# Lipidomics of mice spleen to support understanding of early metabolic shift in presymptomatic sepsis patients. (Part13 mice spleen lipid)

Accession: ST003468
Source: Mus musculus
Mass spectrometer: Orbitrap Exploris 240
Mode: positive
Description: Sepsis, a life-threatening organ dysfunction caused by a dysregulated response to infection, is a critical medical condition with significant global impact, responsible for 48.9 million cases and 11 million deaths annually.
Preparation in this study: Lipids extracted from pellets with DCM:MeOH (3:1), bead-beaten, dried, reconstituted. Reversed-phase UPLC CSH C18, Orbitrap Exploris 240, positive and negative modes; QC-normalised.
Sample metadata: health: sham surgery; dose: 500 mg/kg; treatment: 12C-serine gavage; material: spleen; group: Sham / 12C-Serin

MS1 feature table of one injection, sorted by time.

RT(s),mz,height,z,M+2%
804,1071.218,8.5e5,-,-
804,1070.218,6.7e5,-,-
804,1092.246,5.6e5,-,-
804,863.139,5.6e5,-,-
805,1199.221,3.3e6,1,-
805,800.268,1.9e6,1,71
805,722.528,1.4e6,-,-
805,804.591,1.2e6,-,-
805,799.668,1.0e6,1,-
805,802.573,8.3e5,-,-
805,1099.216,8.2e5,-,-
805,1168.282,3.8e5,-,-
806,670.223,2.3e6,1,46
806,817.193,2.0e6,-,-
806,818.194,1.9e6,-,-
806,819.192,1.6e6,1,-
806,1148.311,1.2e6,1,102
806,954.304,7.6e5,1,-
806,1043.574,5.6e5,-,-
806,1020.558,4.7e5,-,-
806,1257.277,4.1e5,-,-
806,1034.380,1.7e6,1,94
806,708.512,1.5e6,-,-
806,1268.242,7.7e5,-,-
806,1271.241,7.5e5,-,-
806,1180.191,7.0e5,1,-
806,930.269,6.9e5,-,-
806,1043.773,5.0e5,-,-
806,1066.991,4.1e5,-,-
806,810.601,4.0e5,-,-
807,972.295,1.1e6,-,-
807,891.211,1.0e6,1,70
807,1024.359,8.6e5,1,-
807,368.425,7.5e5,-,-
807,801.160,6.8e5,-,-
807,997.340,5.5e5,-,-
807,803.160,5.1e5,-,-
807,1235.250,3.7e5,-,-
808,866.664,1.4e6,1,-
808,728.266,1.1e6,1,56
808,834.292,6.3e5,-,-
808,904.334,4.3e5,-,-
808,862.976,4.1e5,-,-
808,774.636,1.5e6,1,-
808,1270.239,1.0e6,-,-
808,832.293,6.3e5,-,-
808,905.335,5.0e5,1,-
808,1272.235,4.7e5,-,-
808,921.352,4.5e5,-,-
808,911.680,4.5e5,-,-
808,911.514,3.9e5,-,-
809,1133.309,1.3e6,-,-
809,1155.181,1.1e6,-,-
809,1210.272,1.1e6,-,-
809,985.343,7.7e5,-,-
809,800.315,6.2e5,-,-
810,1164.283,4.4e6,1,43
810,1162.283,4.0e6,-,-
810,1011.251,2.8e6,-,-
810,877.160,2.6e6,1,66
810,1141.205,2.2e6,1,41
810,1010.250,1.9e6,-,-
810,1156.185,1.3e6,1,74
810,1347.237,8.4e5,1,-
810,1025.264,5.9e5,-,-
810,1117.233,4.9e5,-,-
810,1406.203,4.7e5,-,-
810,1118.222,4.3e6,1,-
810,1085.345,3.6e6,1,57
810,1176.292,3.4e6,1,85
810,1084.344,3.3e6,-,-
810,1175.283,2.2e6,-,-
810,1174.286,1.3e6,-,-
810,1102.194,1.2e6,1,-
810,803.249,1.1e6,-,-
810,1117.357,8.7e5,-,-
810,622.613,5.9e5,-,-
810,1148.252,5.6e5,-,-
810,952.197,4.3e5,-,-
810,610.184,3.8e5,-,-
810,930.691,3.7e5,-,-
811,848.272,4.6e6,1,68
811,1284.275,2.2e6,1,-
811,950.202,1.5e6,-,-
811,850.669,1.3e6,1,-
811,802.249,1.3e6,-,-
811,804.248,1.0e6,-,-
811,800.653,7.9e5,-,-
811,741.196,7.7e5,-,-
812,998.290,5.1e6,1,94
812,782.607,2.2e6,1,-
812,1447.157,1.8e6,1,107
812,824.652,1.7e6,1,-
812,548.504,1.4e6,1,-
812,1256.282,1.1e6,-,-
812,1236.266,1.1e6,-,-
812,1340.333,8.8e5,-,-
812,1370.361,6.4e5,-,-
812,1326.306,5.3e5,1,-
812,1160.181,5.0e5,-,-
812,1216.151,4.4e5,1,86
812,980.332,6.0e6,1,92
812,945.199,3.9e6,1,92
812,931.219,3.5e6,1,31
812,930.223,3.0e6,-,-
812,929.222,2.4e6,-,-
812,1386.192,2.3e6,1,-
812,950.285,1.6e6,-,-
812,1222.250,1.3e6,-,-
812,1446.158,1.2e6,-,-
812,1297.343,1.2e6,1,94
812,1345.240,1.1e6,-,-
812,1192.240,8.5e5,-,-
812,288.922,6.5e5,-,-
812,482.405,4.3e5,-,-
812,463.130,3.8e5,-,-
813,738.549,2.4e6,-,-
813,1444.255,1.7e6,-,-
813,1341.335,1.5e6,1,-
814,908.279,4.8e6,-,-
814,909.282,4.5e6,1,48
814,951.290,1.7e6,-,-
814,889.233,4.7e6,1,67
814,730.575,2.0e6,-,-
814,1118.310,1.1e6,-,-
815,990.238,3.3e6,-,-
815,1140.253,3.0e6,-,-
815,806.605,1.7e6,-,-
815,1346.239,1.5e6,-,-
815,430.090,1.4e6,-,-
816,1133.299,5.0e6,-,-
816,1180.354,4.0e6,-,-
816,225.043,3.7e6,-,-
816,445.120,2.9e6,-,-
816,816.694,2.7e6,-,-
816,780.589,2.7e6,-,-
816,1172.342,2.4e6,-,-
816,286.577,2.2e6,-,-
816,266.999,1.9e6,-,-
816,341.018,1.5e6,-,-
817,285.010,5.8e6,-,-
817,1187.351,5.8e6,-,-
817,268.978,5.7e6,-,-
817,1149.542,4.4e6,-,-
817,1371.363,4.1e6,1,78
817,1173.340,3.8e6,-,-
817,1131.304,3.3e6,1,-
817,286.587,3.3e6,-,-
817,429.089,3.2e6,-,-
817,308.026,3.0e6,-,-
817,287.086,2.9e6,-,-
817,1211.273,2.2e6,-,-
817,286.827,2.1e6,-,-
817,287.336,2.0e6,-,-
817,227.022,1.6e6,-,-
817,776.231,1.2e6,-,-
817,371.101,3.0e6,-,-
817,286.837,2.8e6,-,-
817,287.327,2.2e6,-,-
817,415.037,1.4e6,-,-
818,696.239,2.4e6,-,-
818,1370.364,2.3e6,-,-
819,816.648,2.3e6,-,-
819,697.241,2.2e6,-,-
819,980.334,4.2e6,1,84
819,1119.226,3.9e6,1,64
819,954.300,3.5e6,-,-
819,1298.342,3.3e6,1,-
819,1118.225,3.3e6,-,-
819,817.193,3.3e6,1,74
819,998.288,2.3e6,-,-
819,891.224,2.0e6,-,-
819,1025.360,1.6e6,1,-
819,1117.231,1.5e6,-,-
819,1024.363,1.4e6,-,-
819,930.222,1.3e6,-,-
819,1144.207,9.7e5,-,-
820,1162.279,5.1e6,-,-
820,586.541,4.9e6,1,-
820,551.503,4.1e6,1,-
820,1176.290,4.1e6,1,97
820,607.470,3.4e6,-,-
820,708.512,1.8e6,1,-
820,1141.204,1.7e6,1,-
820,1155.186,1.5e6,1,102
820,1159.182,8.4e5,-,-
820,1102.197,7.8e5,-,-
821,1084.344,1.8e6,1,68
821,1224.249,1.4e6,-,-
821,1238.267,8.8e5,1,59
821,1265.342,7.6e5,-,-
821,1101.209,6.4e5,-,-
821,1046.217,5.1e5,-,-
821,1132.273,5.8e6,1,-
821,722.528,1.5e6,-,-
821,1344.333,9.1e5,-,-
821,1103.195,8.9e5,-,-
821,651.532,7.8e5,-,-
821,1402.301,7.8e5,-,-
821,1400.303,5.6e5,-,-
